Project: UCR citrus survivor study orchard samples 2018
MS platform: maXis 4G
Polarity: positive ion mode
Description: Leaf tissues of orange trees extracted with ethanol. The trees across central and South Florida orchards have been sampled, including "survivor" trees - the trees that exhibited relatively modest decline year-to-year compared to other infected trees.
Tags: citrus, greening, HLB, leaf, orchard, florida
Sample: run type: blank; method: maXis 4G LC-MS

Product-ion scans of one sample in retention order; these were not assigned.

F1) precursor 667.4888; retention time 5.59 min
<mz>80.9479 81.0316 81.0721 125.0544 195.0531 203.1821 229.0810 243.1687 247.0327 261.1867 281.0705 282.0683 300.0752 322.0205 323.6663 337.0592 345.2393 346.2436 349.1416 379.0707 383.1361 387.1074 388.1636 399.0981 401.1071 407.0143 417.1143 418.1341 427.1462 432.1072 435.1408 441.1384 448.6741 549.0968 550.8113 577.1899</mz>
<h>8 31 12 9 8 8 8 45 7 7 7 8 7 7 7 9 99 17 100 8 9 9 9 8 15 7 8 8 8 7 8 19 7 8 7 7</h>

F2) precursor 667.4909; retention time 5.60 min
<mz>81.0336 102.9696 125.0562 147.1225 163.1448 164.1458 183.0980 194.0352 203.1768 243.1702 267.0354 287.0597 321.1104 326.0777 330.1088 343.0422 343.2213 345.2411 346.2450 347.2469 349.1432 350.1425 362.8867 365.1089 375.0507 386.1107 387.1080 395.1420 399.0808 401.1097 409.0891 411.1162 417.1132 441.1487 516.0817 531.1769</mz>
<h>8 5 34 6 12 5 5 5 5 20 6 5 5 5 13 5 15 100 19 7 58 12 5 5 7 6 17 7 7 11 5 8 6 5 6 8</h>

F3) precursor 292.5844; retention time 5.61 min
<mz>131.9912 187.9956 194.0619 207.1452 211.0862 212.0741 229.0912 251.0693 252.0729 259.0546 261.0541 269.0775 270.0806 272.0778 275.1169 281.0689 282.0801 290.0808</mz>
<h>2 2 3 2 3 2 3 100 14 2 2 14 5 4 2 3 6 5</h>

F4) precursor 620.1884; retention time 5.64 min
<mz>99.0468 185.0579 228.0633 229.0820 241.1226 243.0994 253.0293 259.1002 263.0081 266.0720 267.0364 270.9153 272.0725 281.0799 285.0461 291.0872 291.9405 295.1216 296.2480 303.0518 316.0153 336.9971 362.1517 377.2299 378.9795 386.1087 401.1172 413.9777 454.1841 468.1083 476.1603 491.1630 506.6684 507.1575 536.2313 589.7289</mz>
<h>19 17 17 17 19 23 23 27 17 26 18 25 25 49 22 17 18 17 20 23 17 20 18 18 22 43 100 20 20 17 19 20 29 36 17 16</h>

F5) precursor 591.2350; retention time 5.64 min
<mz>125.0541 151.0759 163.1462 173.0937 183.1007 213.0522 221.0235 229.0874 235.0774 240.0555 243.1625 257.0666 259.1010 265.0808 266.0687 267.0639 267.0995 279.0461 281.0807 288.9628 321.0188 331.2368 339.1301 345.2325 349.1436 350.1393 352.1492 363.1037 370.0413 371.0994 372.1151 378.0503 411.1089 427.1526 475.1707 476.1324</mz>
<h>11 6 16 5 9 10 5 17 6 7 6 11 6 9 11 6 6 6 7 7 6 8 6 5 100 20 7 7 7 24 6 7 8 8 6 18</h>

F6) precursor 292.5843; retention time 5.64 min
<mz>128.0567 161.9858 183.1404 199.0710 203.0297 203.1163 207.9870 213.0533 227.0706 229.0838 230.0955 231.0891 249.9192 251.0683 252.0708 252.1163 255.0793 259.0980 260.0973 269.0783 270.0767 272.0652 275.0540 280.0844 281.0668 287.0865 288.0974</mz>
<h>3 2 2 2 2 2 2 2 4 4 3 3 3 100 13 3 3 2 4 17 7 3 3 2 5 3 3</h>

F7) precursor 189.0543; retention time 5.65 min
<mz>115.0529 121.9664 140.1252 141.0754 146.9364 160.0378 167.0402 169.0316 171.0969 176.0416 183.0462 189.0564</mz>
<h>29 15 45 40 40 49 55 24 34 43 35 100</h>

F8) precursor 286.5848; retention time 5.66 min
<mz>113.0596 134.0186 147.0465 152.0614 159.0411 204.0448 205.0684 211.0905 213.0544 214.0668 219.0195 229.0232 229.0864 230.0893 237.0573 238.9278 239.1194 255.2534 256.9843 261.0036 262.1527 263.0582 264.9500 266.0487 266.0745 270.1298 273.0743 274.0595 275.0753 276.0722</mz>
<h>13 18 17 14 4 6 8 12 13 9 12 12 91 9 9 11 15 14 14 10 12 8 12 11 18 8 13 8 100 7</h>

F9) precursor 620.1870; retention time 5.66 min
<mz>120.9859 127.0744 137.0631 149.1371 163.1492 171.0872 226.9925 229.0841 253.1066 257.0800 259.0589 259.1061 269.9346 272.0764 278.0677 297.0398 331.9964 342.0227 343.1352 355.8480 365.1255 371.1069 378.1345 389.1474 390.6567 395.1133 401.1161 409.9831 410.1207 410.9966 412.1070 442.0110 501.7093 506.1457 511.6940 617.2384</mz>
<h>19 14 14 16 23 14 16 13 13 13 13 16 15 50 12 13 14 14 14 12 20 18 14 17 20 20 100 13 24 13 13 14 16 37 13 14</h>

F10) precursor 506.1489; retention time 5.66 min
<mz>145.0510 189.0544 227.0617 229.0885 233.0849 251.0675 251.1603 259.0169 259.0954 260.1037 265.0811 266.0726 267.1092 269.0782 280.1319 280.1752 281.0784 282.0859 283.0851 287.0652 288.0926 292.0723 299.0883 305.0848 315.1023 329.2048 386.1100 387.0346 401.1143 405.1959 410.1321</mz>
<h>2 3 2 10 3 64 2 2 17 8 7 5 2 11 3 2 100 13 3 2 3 3 19 3 2 3 5 2 7 2 2</h>

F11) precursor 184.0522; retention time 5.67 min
<mz>97.9675 99.0196 109.1005 111.0794 113.9682 114.1308 119.9643 123.0468 123.0791 125.0928 128.9550 134.0184 140.0016 141.9582 151.0488 152.0316 155.0681 157.0232 157.9827 159.9695 160.0154 161.0348 163.0319 163.0924 164.1820 169.0508 170.0413 173.0422 178.0568 179.0446 182.0499 182.0819 184.0517</mz>
<h>15 12 10 8 17 12 10 11 10 10 11 10 13 39 18 21 17 9 9 53 11 44 11 11 8 9 100 14 20 61 59 12 29</h>

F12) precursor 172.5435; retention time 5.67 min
<mz>84.9369 84.9682 98.9573 112.0460 119.0472 128.0596 131.9309 132.0023 133.0406 134.1151 137.0288 145.0162 147.0434 150.0140 150.1986 152.0348 154.0718 155.0394 155.0826 155.9747 161.0404 168.0226 169.9999 170.0396</mz>
<h>19 21 22 21 23 24 21 84 35 11 32 24 49 87 32 37 21 31 19 20 54 27 26 100</h>

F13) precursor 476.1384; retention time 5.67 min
<mz>175.0401 217.1196 229.0866 245.1165 251.0683 252.0429 252.0732 257.0650 269.0800 270.0831 303.0508 315.0545 365.1090 371.1041 380.1150</mz>
<h>3 3 21 3 100 2 9 3 12 3 3 3 2 6 4</h>

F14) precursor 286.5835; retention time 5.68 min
<mz>97.0648 111.1137 149.0205 152.0330 155.0872 157.0853 163.1153 165.0741 166.0987 171.0201 173.0580 173.0948 174.9694 175.0382 177.0548 185.0590 187.0458 201.0495 207.0206 213.0647 227.0682 229.0633 229.0866 230.0799 237.0432 241.0676 248.0573 251.7984 257.0047 257.0541 259.0624 266.0449 266.0718 266.9829 275.0724 283.0796</mz>
<h>11 21 15 19 16 16 13 15 14 13 14 19 10 27 14 23 13 12 18 13 20 25 75 14 11 12 12 20 19 11 15 13 42 16 100 15</h>

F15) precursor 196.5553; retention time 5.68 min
<mz>98.0044 106.0237 115.0287 119.0467 128.0581 129.0698 133.0412 134.0187 136.0560 141.0716 143.0229 143.1184 144.0326 145.0482 150.0592 152.0296 153.0637 155.0825 156.0439 161.0348 170.0415 170.1847 173.0479 175.0444 179.0089 179.0453 182.0526 184.0469 193.0579</mz>
<h>3 4 7 3 5 4 7 15 4 3 19 5 4 4 6 50 4 4 5 89 100 4 7 5 4 38 35 11 21</h>

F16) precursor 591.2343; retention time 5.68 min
<mz>119.0070 125.0608 155.1103 181.0704 229.0869 232.9043 243.1683 248.0590 257.0785 259.0953 261.1877 265.0837 265.1730 266.0729 267.0303 309.1338 311.0758 321.0213 335.1332 337.1022 345.2375 349.1420 350.1442 353.0654 361.1278 363.1033 369.2287 371.1042 378.0502 378.9838 379.0613 380.1074 386.1055 461.0234 475.2027 476.1380</mz>
<h>5 10 5 5 14 6 9 5 6 13 5 23 5 10 5 5 6 5 9 7 23 100 31 5 6 8 5 22 5 9 10 8 6 5 5 17</h>

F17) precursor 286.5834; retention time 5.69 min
<mz>137.1015 143.0059 147.0406 149.1334 152.0655 155.0852 161.0973 170.0685 172.9898 173.0574 175.0344 185.0664 187.0362 187.0893 194.9989 207.1379 212.0022 213.0311 213.0593 228.0639 229.0870 234.0587 243.0610 253.1479 255.1792 257.0038 257.0836 257.2545 258.2206 263.0268 263.0539 266.0730 266.2285 268.1859 274.0500 275.0731</mz>
<h>22 10 12 10 11 10 13 10 13 16 16 11 27 10 9 10 11 10 10 13 100 19 12 14 24 11 11 16 10 9 10 59 13 11 10 88</h>

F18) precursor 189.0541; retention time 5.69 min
<mz>84.9563 85.0632 114.9199 114.9687 128.0592 130.9845 131.0508 132.0531 147.0401 147.0659 153.9588 156.0951 158.0327 164.9883 165.0522 167.0665 174.0616 175.0586 187.0356</mz>
<h>51 25 32 26 35 39 100 40 38 32 40 25 49 53 34 53 46 99 38</h>

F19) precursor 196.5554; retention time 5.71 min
<mz>80.9473 133.0417 134.0150 136.0468 137.0056 142.0434 143.0284 147.0374 150.0014 152.0311 155.0797 157.0721 161.0362 165.0265 165.1574 169.0621 170.0412 170.2031 171.0476 173.0484 176.0394 179.0466 179.0969 181.0385 182.0520 183.0783 184.0531 193.0593</mz>
<h>4 8 10 4 5 12 16 10 8 49 8 5 81 5 5 5 100 6 4 5 6 52 5 12 17 8 13 5</h>

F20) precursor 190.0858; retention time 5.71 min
<mz>106.9735 131.0479 132.9823 147.0658 147.9726 151.0712 151.1059 167.0222 168.0216 175.0639 176.0467 185.0461 190.0874</mz>
<h>7 28 5 13 7 8 6 4 10 9 12 27 100</h>

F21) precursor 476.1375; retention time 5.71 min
<mz>186.0589 202.0607 229.0848 230.0871 233.7582 245.1235 251.0676 252.0734 257.0633 266.0670 267.0768 269.0782 270.0857 362.0974 363.1066 371.1045 377.1047</mz>
<h>2 2 14 3 2 4 100 6 5 5 3 15 4 3 2 13 2</h>

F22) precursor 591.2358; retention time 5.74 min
<mz>81.0317 125.0576 231.7887 244.1880 248.0600 249.0586 251.0656 257.0637 259.1003 265.0595 266.0859 275.0755 285.0392 289.0398 295.1533 329.0858 335.2086 337.1035 345.2363 346.2397 349.1400 350.1433 361.1804 361.2411 362.0788 363.1747 366.9992 371.1039 380.1071 392.0972 476.1490 476.7996 495.7437 551.2580 560.7246 569.2030</mz>
<h>16 11 6 6 6 6 6 6 9 6 10 9 14 7 6 6 6 20 21 15 100 22 7 6 9 6 6 26 18 6 19 6 7 6 8 7</h>

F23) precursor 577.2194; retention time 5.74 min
<mz>125.0583 229.0842 243.1710 244.1743 251.0690 281.0745 321.1463 323.1430 345.2437 346.2426 347.2511 349.1413 350.1424 351.1422 367.0793</mz>
<h>4 2 3 5 4 3 7 2 8 11 3 100 28 4 2</h>

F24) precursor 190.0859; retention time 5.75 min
<mz>96.0079 97.0633 114.9162 114.9840 131.0458 132.0514 134.0605 140.0124 147.0646 174.1007 178.0544 185.0430 190.0856</mz>
<h>8 9 5 7 16 9 10 12 12 8 10 13 100</h>

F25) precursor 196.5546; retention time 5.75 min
<mz>107.0894 119.0523 120.0106 124.0355 128.9513 134.0195 137.1296 142.0476 143.0261 144.0302 146.9592 148.0180 152.0321 152.0617 155.0894 155.1070 159.0332 161.0357 161.1418 164.0402 170.0420 170.1813 173.0476 177.8423 179.0464 180.0508 182.0518 184.0570 192.0579 193.0583 194.0535</mz>
<h>6 8 7 11 7 12 7 7 45 9 7 7 35 9 6 6 6 99 7 7 100 9 14 9 53 6 44 6 6 47 13</h>

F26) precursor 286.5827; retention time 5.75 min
<mz>79.0215 95.0844 117.0668 131.0328 131.9774 142.9750 158.0806 160.9505 171.0438 175.0385 185.0594 186.1359 187.0335 200.1363 205.0610 209.1135 213.0532 228.0656 229.0848 238.0752 241.0495 242.0483 242.9993 248.0632 257.0608 259.0564 261.0105 265.0903 266.0698 266.1868 266.2271 266.9961 269.9804 275.0707 281.0109 285.0475</mz>
<h>7 14 8 11 12 6 9 6 10 16 7 6 8 8 10 7 21 6 79 8 10 7 9 8 8 9 14 12 100 5 8 9 15 30 7 14</h>

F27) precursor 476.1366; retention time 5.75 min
<mz>107.0841 229.0852 230.0900 242.9681 245.1176 248.0629 251.0683 252.0671 257.0766 266.0737 269.0803 345.0861 358.6545 371.0987 380.1042</mz>
<h>2 17 5 2 8 2 100 10 3 4 18 2 2 9 4</h>

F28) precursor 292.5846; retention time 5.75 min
<mz>83.0481 122.9240 137.0020 146.0334 151.1020 158.9742 167.0159 170.9459 191.0034 196.9941 207.0659 211.9592 212.0681 229.0842 231.0996 238.1058 241.0789 243.0572 251.0673 252.0293 252.0706 254.0207 263.0841 267.0757 269.0741 270.0855 271.0800 271.9994 272.0959 279.0782 280.0602 281.0784 290.0786 291.0630</mz>
<h>3 3 3 3 3 3 4 3 3 2 2 3 2 4 5 3 3 3 100 2 20 3 5 3 29 3 3 2 4 3 3 6 4 2</h>

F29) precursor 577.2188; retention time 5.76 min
<mz>81.0322 229.0875 243.1712 244.1793 251.0647 281.0782 321.1494 345.2398 346.2446 349.1404 350.1458 351.1488</mz>
<h>4 3 4 3 3 2 5 4 11 100 21 3</h>

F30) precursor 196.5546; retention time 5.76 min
<mz>109.0277 121.0677 124.0344 127.0482 128.0618 134.0173 134.0561 140.0613 142.0274 143.0233 145.0142 152.0304 153.0684 156.0875 157.0287 157.0609 157.0878 161.0356 167.0665 169.0657 170.0415 175.0177 179.0440 182.0481 184.0550 185.0536 186.0445 191.0559 193.0526</mz>
<h>6 7 6 5 4 14 7 5 5 16 5 48 4 6 5 5 5 100 5 5 43 5 21 16 7 8 6 5 9</h>

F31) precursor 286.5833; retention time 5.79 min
<mz>80.9443 83.0216 115.0533 118.8960 124.9902 153.0748 155.0092 180.9012 187.0409 188.0394 195.1315 197.0220 201.0802 211.0714 211.1676 213.0523 224.9828 227.0668 228.8102 229.0443 229.0856 230.0880 239.0566 245.0613 248.0572 257.0679 257.1280 263.0513 265.0871 266.0718 266.7396 275.0009 275.0746 276.1128 281.0126 282.9489</mz>
<h>8 8 10 11 10 12 9 7 8 9 9 11 7 20 8 15 15 11 13 12 100 16 11 13 10 12 7 7 7 40 10 12 66 8 10 13</h>

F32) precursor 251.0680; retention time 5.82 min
<mz>84.9980 123.0419 123.9679 165.8386 177.0513 230.0551 249.0375 249.1917 251.0709</mz>
<h>5 3 5 6 4 4 5 3 100</h>

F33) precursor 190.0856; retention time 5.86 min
<mz>131.0491 133.0668 145.0496 146.0316 146.0517 150.0870 161.0471 175.0646 190.0841</mz>
<h>30 5 9 10 13 11 7 18 100</h>

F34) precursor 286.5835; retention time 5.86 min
<mz>107.0513 113.0559 159.0431 161.0333 169.0661 172.0524 173.0219 175.0377 179.0550 181.0625 189.0510 193.0482 193.9805 197.0201 206.0513 211.0740 212.0724 214.0569 225.0057 227.0659 229.0852 230.0560 248.0555 257.0685 259.0585 259.1002 261.0036 261.0356 266.0698 267.0488 267.0852 271.0067 273.1397 275.0329 275.0814 284.9670</mz>
<h>11 9 12 11 12 16 12 13 14 12 6 7 11 13 14 21 14 12 17 14 100 12 26 16 15 7 26 13 26 18 12 15 15 16 24 12</h>

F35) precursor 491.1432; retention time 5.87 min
<mz>146.0715 151.8983 157.0612 161.0512 165.0689 171.0426 173.0975 174.0141 175.0381 203.0627 209.0228 212.0798 217.0413 220.1003 229.0867 230.0857 237.0672 251.0691 259.0951 260.0982 261.1100 261.1901 263.0520 265.0860 266.0881 267.0846 269.9929 272.0722 281.0743 286.0371 370.0775 375.1473 377.0643 377.1356 386.1067 445.1350</mz>
<h>7 5 5 4 5 5 5 5 5 5 5 6 5 6 16 8 6 18 28 22 11 5 5 100 14 11 6 28 15 5 5 6 6 5 24 5</h>

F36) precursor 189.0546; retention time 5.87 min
<mz>107.9353 127.0419 130.0657 131.0470 132.0924 148.0008 149.0031 155.0797 174.7967 175.0591 185.0438 189.0570</mz>
<h>28 34 29 100 37 59 30 25 21 15 39 74</h>

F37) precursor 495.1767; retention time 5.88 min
<mz>142.0298 153.1015 161.0560 180.9255 186.0352 229.0892 238.1181 239.0849 239.1131 251.0682 259.0974 264.0700 264.1041 265.0849 266.0885 267.0962 268.1063 269.0771 269.1042 273.1066 278.2660 285.0446 285.1083 295.0095 301.9393 346.9865 362.0670 362.8152 384.1089 386.1106 388.1050 392.1718 393.1259 420.1384 447.2015 493.1364</mz>
<h>4 4 3 3 4 6 4 4 4 20 5 4 4 100 16 29 15 8 3 4 4 6 6 4 4 4 3 3 8 3 3 5 8 4 4 3</h>

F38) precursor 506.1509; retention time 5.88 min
<mz>171.0855 177.0382 184.9879 217.0483 219.0797 221.0802 229.0542 229.0847 230.0569 233.1086 234.0177 249.1849 251.0672 252.0728 253.0801 257.0449 259.0952 260.1028 261.1836 263.0478 265.0864 268.0270 268.3277 269.0796 281.0785 282.0835 299.0916 314.9902 355.1454 373.1924 377.1084 386.6747 390.6680 402.1506 412.6544 480.9853</mz>
<h>4 2 2 3 4 4 3 4 2 3 2 6 56 3 3 3 30 4 3 3 7 3 3 12 100 13 22 3 3 2 2 3 2 2 3 3</h>

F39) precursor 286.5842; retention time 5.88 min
<mz>115.0356 116.9112 119.0864 128.0704 142.9662 143.0240 152.0300 158.0712 164.0622 169.0700 175.0321 176.9956 183.0816 214.0583 220.9383 228.8330 229.0871 229.2481 240.0114 251.2004 257.0636 259.0238 259.0910 266.0706 269.1197 271.0795 274.1841 274.8745 275.0744 276.0781 277.0372 284.0786 285.0378</mz>
<h>17 12 12 9 13 10 17 13 8 18 26 5 14 29 7 5 100 13 6 7 22 11 12 55 10 15 15 13 69 14 13 10 12</h>

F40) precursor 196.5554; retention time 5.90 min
<mz>95.0471 115.0291 124.0335 134.0212 141.9995 143.0247 147.0209 152.0316 152.1943 155.0554 155.0821 156.0867 161.0352 164.0361 167.0341 168.0549 170.0402 172.0982 173.0448 176.0419 179.0426 179.0713 180.7958 182.0517 183.0775 191.0550 193.0542 195.0545</mz>
<h>12 6 5 27 6 45 6 51 6 6 8 5 100 6 8 13 93 8 13 8 38 5 5 41 10 10 13 5</h>
